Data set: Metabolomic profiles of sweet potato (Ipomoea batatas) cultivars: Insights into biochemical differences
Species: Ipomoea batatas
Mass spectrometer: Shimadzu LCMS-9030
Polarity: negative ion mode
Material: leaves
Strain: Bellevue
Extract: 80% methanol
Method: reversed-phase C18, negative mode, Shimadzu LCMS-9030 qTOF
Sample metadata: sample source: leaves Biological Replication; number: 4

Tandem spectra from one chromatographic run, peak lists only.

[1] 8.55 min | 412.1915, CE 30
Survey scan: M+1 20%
peak 283.2653 / 999

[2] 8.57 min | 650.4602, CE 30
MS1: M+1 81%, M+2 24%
peak 366.1869 / 999
peak 650.4565 / 760

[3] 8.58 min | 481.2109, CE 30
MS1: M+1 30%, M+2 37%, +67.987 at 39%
peak 136.4336 / 59
peak 255.2332 / 999
peak 423.2591 / 59

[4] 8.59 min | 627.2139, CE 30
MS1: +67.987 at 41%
peak 168.9642 / 230
peak 255.2330 / 999
peak 423.2528 / 750
peak 491.2413 / 164
peak 493.3264 / 67

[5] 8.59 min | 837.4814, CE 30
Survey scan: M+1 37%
peak 837.4839 / 999

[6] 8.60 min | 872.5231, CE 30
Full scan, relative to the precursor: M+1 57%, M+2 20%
peak 100.9331 / 313
peak 130.9442 / 999

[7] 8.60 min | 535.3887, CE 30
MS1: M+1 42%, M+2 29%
peak 255.2340 / 735
peak 489.3823 / 999

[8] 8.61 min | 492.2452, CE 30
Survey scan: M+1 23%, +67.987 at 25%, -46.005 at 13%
peak 167.0131 / 87
peak 255.2332 / 326
peak 256.2364 / 999
peak 424.2533 / 65

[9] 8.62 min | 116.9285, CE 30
peak 113.5463 / 999

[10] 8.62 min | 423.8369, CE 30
peak 167.0117 / 40
peak 185.0228 / 16
peak 255.2331 / 255
peak 256.2366 / 999
peak 256.7730 / 19

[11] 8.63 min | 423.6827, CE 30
peak 110.9850 / 27
peak 167.0109 / 69
peak 185.0205 / 18
peak 255.2329 / 999
peak 255.3165 / 31
peak 255.7321 / 21
peak 256.2015 / 16
peak 256.2368 / 333

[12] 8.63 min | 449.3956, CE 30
peak 185.0226 / 19
peak 281.2488 / 999
peak 281.7774 / 11

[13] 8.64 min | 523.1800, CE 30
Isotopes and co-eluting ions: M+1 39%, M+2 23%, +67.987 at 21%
peak 164.9073 / 899
peak 193.9081 / 996
peak 194.9150 / 999

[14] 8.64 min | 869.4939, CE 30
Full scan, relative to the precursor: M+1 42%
peak 255.2321 / 463
peak 423.2534 / 999
peak 609.2374 / 99
peak 750.5104 / 73
peak 869.4935 / 364

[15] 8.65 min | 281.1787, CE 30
peak 124.5072 / 999

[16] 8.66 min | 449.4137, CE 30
peak 185.0216 / 14
peak 281.2488 / 999
peak 281.3505 / 16

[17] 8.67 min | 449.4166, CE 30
peak 185.0220 / 15
peak 281.2488 / 999

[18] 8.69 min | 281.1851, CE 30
peak 167.5605 / 999
peak 169.8206 / 942

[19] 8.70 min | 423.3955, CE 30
peak 110.9850 / 23
peak 167.0111 / 60
peak 185.0222 / 13
peak 255.2330 / 999

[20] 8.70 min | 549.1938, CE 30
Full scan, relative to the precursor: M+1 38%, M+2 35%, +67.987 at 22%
peak 193.9093 / 975
peak 194.9143 / 746
peak 281.2494 / 493
peak 423.2486 / 461
peak 549.1968 / 999

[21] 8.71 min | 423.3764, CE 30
peak 110.9851 / 22
peak 167.0113 / 65
peak 185.0225 / 14
peak 255.2330 / 999

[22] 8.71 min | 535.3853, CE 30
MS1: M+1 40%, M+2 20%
peak 255.2332 / 999
peak 489.3808 / 831

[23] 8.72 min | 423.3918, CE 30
peak 110.9850 / 30
peak 167.0113 / 66
peak 185.0214 / 16
peak 255.2331 / 999

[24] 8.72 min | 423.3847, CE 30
peak 110.9853 / 22
peak 167.0110 / 69
peak 255.2331 / 999
peak 255.3196 / 14

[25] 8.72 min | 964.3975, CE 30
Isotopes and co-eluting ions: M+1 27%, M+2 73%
peak 349.8224 / 999

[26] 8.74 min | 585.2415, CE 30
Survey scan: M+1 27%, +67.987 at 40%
peak 281.2477 / 999
peak 449.2689 / 344

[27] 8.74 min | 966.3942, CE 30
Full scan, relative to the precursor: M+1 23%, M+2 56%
peak 394.6862 / 215
peak 766.5237 / 999

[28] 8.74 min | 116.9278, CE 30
peak 100.9247 / 999
peak 113.3436 / 355

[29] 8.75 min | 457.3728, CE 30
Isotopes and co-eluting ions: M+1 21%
peak 313.2576 / 130
peak 385.3159 / 999
peak 457.3735 / 330

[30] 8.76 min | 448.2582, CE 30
peak 280.2369 / 999

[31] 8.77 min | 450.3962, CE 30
peak 185.0216 / 14
peak 281.2493 / 201
peak 282.2522 / 999
peak 282.3431 / 30

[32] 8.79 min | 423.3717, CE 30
peak 110.9852 / 25
peak 167.0117 / 58
peak 185.0223 / 12
peak 255.2328 / 999
peak 255.3062 / 14
peak 255.3192 / 12

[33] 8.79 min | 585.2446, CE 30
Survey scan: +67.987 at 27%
peak 281.2495 / 999
peak 449.2676 / 250

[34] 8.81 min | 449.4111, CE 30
peak 185.0221 / 17
peak 281.2489 / 999
peak 281.3494 / 26

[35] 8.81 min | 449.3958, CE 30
peak 185.0219 / 21
peak 281.2488 / 999
peak 281.3489 / 27

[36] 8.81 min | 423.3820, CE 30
peak 110.9852 / 32
peak 167.0111 / 71
peak 185.0226 / 19
peak 255.1933 / 12
peak 255.2329 / 999
peak 255.3196 / 19

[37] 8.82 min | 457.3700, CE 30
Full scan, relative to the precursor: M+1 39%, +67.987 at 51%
peak 313.2596 / 114
peak 385.3148 / 999
peak 457.3722 / 362

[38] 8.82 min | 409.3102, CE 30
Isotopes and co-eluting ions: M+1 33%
peak 335.2412 / 114
peak 409.3116 / 999

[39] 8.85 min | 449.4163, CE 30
peak 167.0110 / 11
peak 185.0220 / 22
peak 281.2488 / 999
peak 281.3526 / 52

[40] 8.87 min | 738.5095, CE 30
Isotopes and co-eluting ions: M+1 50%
peak 279.2331 / 999
peak 738.5090 / 581

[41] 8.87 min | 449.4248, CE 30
peak 110.9851 / 11
peak 167.0115 / 27
peak 185.0217 / 12
peak 281.2488 / 999
peak 281.3515 / 54

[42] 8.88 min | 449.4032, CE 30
peak 110.9859 / 11
peak 167.0108 / 24
peak 185.0218 / 23
peak 281.2487 / 999
peak 281.3535 / 56

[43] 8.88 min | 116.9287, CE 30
peak 100.9255 / 999

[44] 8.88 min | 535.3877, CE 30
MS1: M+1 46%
peak 489.3829 / 999

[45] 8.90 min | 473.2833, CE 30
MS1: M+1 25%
peak 305.2481 / 74
peak 473.2831 / 999

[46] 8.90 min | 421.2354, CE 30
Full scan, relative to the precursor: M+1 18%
peak 185.0227 / 999

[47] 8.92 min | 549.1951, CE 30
peak 194.9154 / 999

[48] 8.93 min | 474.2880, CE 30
peak 458.2514 / 55
peak 474.2865 / 999

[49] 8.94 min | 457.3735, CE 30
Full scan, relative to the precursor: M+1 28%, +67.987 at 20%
peak 212.3284 / 25
peak 313.2582 / 136
peak 385.3148 / 999
peak 457.3737 / 382

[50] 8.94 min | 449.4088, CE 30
peak 110.9841 / 13
peak 167.0109 / 48
peak 185.0226 / 17
peak 281.2488 / 999
peak 281.3449 / 29

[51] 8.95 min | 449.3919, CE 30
peak 110.9848 / 22
peak 167.0112 / 53
peak 185.0226 / 17
peak 281.2488 / 999
peak 281.3434 / 21

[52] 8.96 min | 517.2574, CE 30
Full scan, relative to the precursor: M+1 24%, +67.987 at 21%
peak 167.0124 / 58
peak 281.2485 / 999
peak 281.3399 / 24
peak 449.2679 / 38

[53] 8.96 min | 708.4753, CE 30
peak 277.2178 / 999
peak 278.2203 / 694
peak 279.2335 / 707
peak 280.2357 / 540
peak 324.2863 / 107

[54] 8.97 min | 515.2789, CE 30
peak 107.4133 / 74
peak 347.2585 / 999

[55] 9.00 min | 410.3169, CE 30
peak 410.3155 / 999

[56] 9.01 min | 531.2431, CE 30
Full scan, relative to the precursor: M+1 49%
peak 149.0245 / 230
peak 531.2435 / 999

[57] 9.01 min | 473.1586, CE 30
peak 205.1601 / 999
peak 457.2512 / 614
peak 473.1599 / 382

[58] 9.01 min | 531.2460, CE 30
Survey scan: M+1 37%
peak 531.2421 / 999

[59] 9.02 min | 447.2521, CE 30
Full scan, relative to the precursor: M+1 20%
peak 279.2340 / 999

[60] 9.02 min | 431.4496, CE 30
peak 117.0342 / 999
peak 117.0991 / 15
peak 117.1148 / 14
peak 135.0448 / 51
peak 161.0247 / 185
peak 389.3039 / 44

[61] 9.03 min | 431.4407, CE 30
peak 117.0343 / 999
peak 117.0997 / 12
peak 117.1071 / 10
peak 117.1163 / 12
peak 135.0455 / 53
peak 161.0242 / 133
peak 267.2717 / 21
peak 389.3083 / 47

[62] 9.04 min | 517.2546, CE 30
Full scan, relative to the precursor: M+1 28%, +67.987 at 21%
peak 157.7766 / 16
peak 167.0124 / 55
peak 281.2487 / 999
peak 449.2712 / 25

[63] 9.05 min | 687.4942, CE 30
peak 255.2323 / 400
peak 279.2335 / 683
peak 280.2375 / 698
peak 281.2473 / 999

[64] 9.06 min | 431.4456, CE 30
peak 117.0341 / 999
peak 117.0990 / 15
peak 135.0445 / 59
peak 161.0235 / 135
peak 267.2689 / 20
peak 389.3072 / 45
peak 431.4496 / 17

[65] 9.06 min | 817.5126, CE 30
peak 817.5083 / 999

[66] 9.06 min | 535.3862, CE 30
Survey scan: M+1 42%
peak 489.3802 / 999

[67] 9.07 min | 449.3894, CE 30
peak 110.9852 / 20
peak 167.0115 / 61
peak 185.0230 / 15
peak 281.2487 / 999
peak 281.3405 / 27
peak 281.3526 / 15

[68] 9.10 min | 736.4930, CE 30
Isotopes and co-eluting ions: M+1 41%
peak 277.2180 / 757
peak 279.2342 / 768
peak 736.4963 / 999

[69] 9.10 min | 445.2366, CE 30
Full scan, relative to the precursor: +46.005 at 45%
peak 277.2196 / 999

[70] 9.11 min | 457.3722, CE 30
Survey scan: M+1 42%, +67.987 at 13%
peak 313.2577 / 93
peak 367.3041 / 85
peak 385.3142 / 999
peak 457.3728 / 471

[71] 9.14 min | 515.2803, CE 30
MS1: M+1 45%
peak 279.2347 / 69
peak 347.2598 / 999

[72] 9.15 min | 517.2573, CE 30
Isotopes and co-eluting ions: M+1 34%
peak 167.0081 / 92
peak 281.2481 / 999

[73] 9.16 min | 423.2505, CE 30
peak 255.2329 / 999

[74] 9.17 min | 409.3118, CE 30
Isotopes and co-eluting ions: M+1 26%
peak 335.2358 / 93
peak 409.3125 / 999
